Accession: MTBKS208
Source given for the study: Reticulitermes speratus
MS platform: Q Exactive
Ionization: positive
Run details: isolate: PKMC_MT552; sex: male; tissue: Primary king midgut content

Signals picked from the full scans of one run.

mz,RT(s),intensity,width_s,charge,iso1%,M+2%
764.5439,1887,2.6e4,8,-,-,-
399.9796,1887,2.3e4,28,-,-,-
356.9092,1887,2.1e4,11,-,-,-
767.5276,1889,2.7e4,16,-,-,-
745.5581,1890,5.8e4,21,-,-,-
335.2219,1890,2.2e4,54,-,-,-
289.2369,1890,2.0e4,42,-,-,-
924.2712,1892,9.4e4,11,1,91,64
762.2211,1892,2.7e4,20,-,-,-
866.5760,1894,5.7e4,15,-,-,-
726.5295,1894,2.4e4,9,-,-,-
345.0181,1896,4.6e4,197,-,-,-
807.5731,1896,4.5e4,26,-,-,-
683.5102,1896,3.9e4,36,1,44,-
828.5171,1896,2.3e4,22,-,-,-
425.9138,1896,2.3e4,31,-,-,-
332.9594,1896,2.2e4,20,-,-,-
452.8729,1896,2.2e4,138,-,-,-
706.5382,1898,6.9e4,13,1,34,-
714.5076,1898,4.5e4,9,-,-,-
338.0089,1898,3.0e4,81,-,-,-
364.0492,1898,2.2e4,51,-,-,-
336.8432,1898,2.1e4,99,-,-,-
686.5571,1900,7.1e4,11,1,52,-
822.5856,1900,3.3e4,19,-,-,-
484.3715,1900,3.2e4,7,-,-,-
338.9072,1900,2.4e4,61,-,-,-
287.0892,1900,2.2e4,41,-,-,-
672.5414,1902,9.2e4,11,1,39,-
643.5180,1902,5.0e4,20,-,-,-
794.5452,1902,4.2e4,15,-,-,-
902.5771,1902,3.0e4,9,-,-,-
614.4842,1902,2.7e4,24,-,-,-
804.5528,1904,3.7e4,13,-,-,-
830.4941,1904,3.3e4,11,-,-,-
609.3888,1904,2.7e4,102,-,-,-
446.1208,1904,2.5e4,106,-,-,-
699.4842,1904,2.5e4,24,-,-,-
478.2378,1904,2.4e4,22,-,-,-
653.4146,1904,2.4e4,13,-,-,-
